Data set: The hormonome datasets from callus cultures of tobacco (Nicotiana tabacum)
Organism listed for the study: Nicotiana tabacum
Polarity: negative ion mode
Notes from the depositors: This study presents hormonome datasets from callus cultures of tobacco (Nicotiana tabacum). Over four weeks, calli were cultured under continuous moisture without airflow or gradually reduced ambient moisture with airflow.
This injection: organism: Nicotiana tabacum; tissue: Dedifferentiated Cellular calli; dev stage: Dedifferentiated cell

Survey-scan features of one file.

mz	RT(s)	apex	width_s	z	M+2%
291.074	363	2.2e3	3	-	-
291.071	363	1.9e3	2	-	-
291.135	364	1.3e4	5	-	-
289.051	367	6.6e3	4	-	-
291.182	368	1.4e5	4	-	-
291.054	371	2.7e3	3	-	-
289.103	372	2.8e3	4	-	-
291.072	375	3.0e3	12	-	-
290.988	376	2.0e3	8	-	-
289.156	377	5.4e3	9	-	-
289.120	377	8.7e3	7	-	-
291.099	377	4.6e3	15	-	-
289.052	378	6.0e3	4	-	-
289.075	379	1.1e4	10	-	-
289.138	380	1.5e3	5	-	-
291.145	382	5.7e4	9	-	-
289.112	382	2.8e3	6	-	-
289.036	383	1.9e3	4	-	-
289.138	383	1.6e3	3	-	-
289.157	384	9.7e3	5	-	-
291.008	384	1.2e3	3	-	-
289.086	385	1.3e4	11	-	-
289.061	387	1.6e4	5	-	-
291.091	388	8.8e4	7	-	-
289.130	392	2.3e5	6	-	-
291.171	392	1.5e4	9	-	-
289.166	392	8.1e5	9	-	-
291.135	394	3.5e6	5	-	-
289.051	396	2.7e5	6	-	-
291.073	398	2.8e3	7	-	-
289.153	401	2.3e3	6	-	-
289.076	401	9.4e3	8	-	-
290.988	403	1.8e3	10	-	-
289.093	404	4.1e4	8	-	-
289.130	405	4.1e5	10	-	-
291.182	406	2.7e4	4	-	-
291.160	407	2.5e3	16	-	-
291.128	410	2.4e3	9	-	-
291.096	413	4.4e5	5	-	-
289.075	413	1.0e4	6	-	-
289.002	413	8.5e3	5	-	-
291.067	414	1.0e5	5	-	-
291.145	414	1.2e5	6	-	-
289.157	414	3.1e3	5	-	-
291.109	415	2.7e4	8	-	-
289.104	417	3.3e3	6	-	-
291.196	417	1.1e3	2	-	-
289.031	419	3.0e3	4	-	-
291.182	420	6.8e4	6	-	-
289.157	422	2.2e3	4	-	-
291.160	422	2.4e3	2	-	-
291.073	423	3.2e3	3	-	-
289.076	424	2.0e4	6	-	-
289.157	426	2.5e3	3	-	-
291.135	426	1.2e5	8	-	-
289.120	428	4.5e3	23	-	-
291.145	428	1.3e5	6	-	-
291.099	428	2.7e4	5	-	-
291.091	430	1.1e5	6	-	-
289.166	431	2.4e5	13	-	-
289.035	433	1.4e3	3	-	-
291.066	433	6.2e3	11	-	-
290.988	435	2.2e3	4	-	-
291.009	435	2.1e3	8	-	-
289.130	436	2.1e5	7	-	-
291.099	437	2.4e4	7	-	-
289.012	437	8.5e3	13	-	-
289.062	438	2.2e4	30	-	-
291.126	439	1.8e3	3	-	-
290.988	440	1.8e3	10	-	-
291.197	440	1.4e3	4	-	-
289.072	441	1.9e4	5	-	-
289.120	442	8.2e4	4	-	-
289.093	443	1.0e5	5	-	-
289.036	446	1.8e3	6	-	-
291.073	446	2.4e3	5	-	-
289.166	449	2.9e5	5	-	-
289.130	449	2.2e5	5	-	-
291.091	449	1.3e5	3	-	-
137.061	451	3.6e3	3	-	-
136.991	451	1.7e3	4	-	-
137.097	451	9.9e2	3	-	-
137.049	452	7.0e3	3	-	-
137.044	452	2.0e3	5	-	-
137.036	452	2.9e3	3	-	-
137.004	453	2.3e3	27	-	-
140.986	453	4.5e4	4	-	-
141.056	453	2.0e4	7	-	-
141.092	453	1.1e4	8	-	-
141.017	454	4.3e4	34	-	-
137.036	455	3.4e3	3	-	-
141.019	456	1.8e4	71	-	-
137.036	457	2.9e3	4	-	-
140.986	458	4.1e4	2	-	-
141.067	459	5.9e2	3	-	-
137.020	460	1.4e4	7	-	-
136.991	460	2.0e3	4	-	-
137.036	461	2.5e3	3	-	-
140.986	461	4.7e4	5	-	-
137.029	462	1.1e3	4	-	-
141.050	463	1.2e4	8	-	-
137.097	465	1.1e3	7	-	-
137.061	467	3.2e3	15	-	-
140.986	468	4.4e4	2	-	-
141.050	468	1.9e4	4	-	-
137.035	470	3.1e3	2	-	-
137.000	470	7.0e2	2	-	-
140.986	470	4.1e4	2	-	-
137.019	471	3.1e3	3	-	-
141.092	472	1.0e4	9	-	-
140.986	472	4.4e4	2	-	-
137.061	472	1.4e4	8	-	-
137.035	473	3.0e3	4	-	-
141.056	474	1.8e4	16	-	-
137.019	475	2.0e3	2	-	-
137.036	475	2.8e3	2	-	-
137.019	476	1.9e3	2	-	-
137.019	478	2.7e3	3	-	-
140.986	479	4.3e4	6	-	-
137.035	480	2.7e3	5	-	-
141.050	481	7.2e5	8	-	-
141.039	482	1.1e3	3	-	-
141.063	482	7.0e2	2	-	-
137.019	484	2.4e4	3	-	-
137.016	484	8.3e3	7	-	-
141.044	486	1.9e3	2	-	-
137.025	486	4.0e6	9	-	-
137.043	489	6.5e3	3	-	-
140.986	490	3.6e4	7	-	-
137.061	491	3.6e3	6	-	-
140.986	493	5.0e4	5	-	-
137.011	493	9.0e2	2	-	-
136.999	494	1.2e3	10	-	-
140.995	495	4.5e2	2	-	-
141.023	495	7.0e2	5	-	-
137.036	496	2.7e3	10	-	-
137.097	496	2.6e3	7	-	-
136.863	497	6.6e2	3	-	-
141.092	499	1.1e4	19	-	-
141.056	502	3.1e4	9	-	-
137.019	503	1.8e3	3	-	-
137.044	504	1.2e3	4	-	-
140.986	504	4.8e4	11	-	-
137.036	505	2.8e3	4	-	-
137.030	505	1.8e3	5	-	-
137.036	507	2.4e3	3	-	-
137.019	507	1.2e3	3	-	-
137.049	508	2.8e3	5	-	-
137.052	509	1.9e3	6	-	-
137.036	511	2.8e3	6	-	-
137.019	512	1.6e3	5	-	-
136.991	513	2.2e3	20	-	-
137.029	513	8.8e2	2	-	-
137.019	515	1.1e3	3	-	-
137.044	517	1.1e3	7	-	-
141.092	517	1.7e4	7	-	-
140.986	517	5.2e4	9	-	-
137.036	518	2.8e3	6	-	-
141.056	520	9.0e3	4	-	-
137.019	520	1.2e3	4	-	-
347.162	523	3.2e4	3	-	-
349.025	523	6.1e4	4	-	-
349.142	523	1.3e4	5	-	-
347.089	524	8.2e3	6	-	-
348.999	525	2.1e3	3	-	-
347.147	526	9.1e3	5	-	-
349.187	529	6.1e5	5	-	-
347.102	532	3.2e5	5	-	-
349.151	533	2.7e5	16	-	-
347.172	533	6.8e5	12	-	-
349.177	535	1.8e4	10	-	-
347.079	537	7.9e3	11	-	-
349.070	538	2.2e3	5	-	-
349.105	539	7.2e3	11	-	-
347.125	539	5.5e4	5	-	-
347.102	540	3.0e5	5	-	-
349.187	542	5.0e5	6	-	-
349.163	543	1.9e6	5	-	-
347.135	547	4.9e4	11	-	-
347.116	550	3.3e4	6	-	-
349.094	552	3.1e6	5	-	-
347.054	552	3.6e3	4	-	-
349.187	553	7.1e5	5	-	-
347.172	558	3.0e5	9	-	-
349.058	559	1.7e3	2	-	-
349.178	560	8.1e3	9	-	-
349.223	560	3.4e3	3	-	-
349.163	560	2.5e3	6	-	-
347.162	562	6.4e3	9	-	-
349.131	564	6.3e4	6	-	-
349.142	564	1.0e4	6	-	-
347.126	564	2.2e6	5	-	-
349.105	569	4.2e3	3	-	-
349.070	569	1.9e3	3	-	-
347.115	569	1.5e5	4	-	-
179.083	573	9.9e2	3	-	-
179.108	576	2.0e3	15	-	-
179.056	578	5.7e3	15	-	-
179.088	579	1.5e4	7	-	-
178.958	580	7.9e2	11	-	-
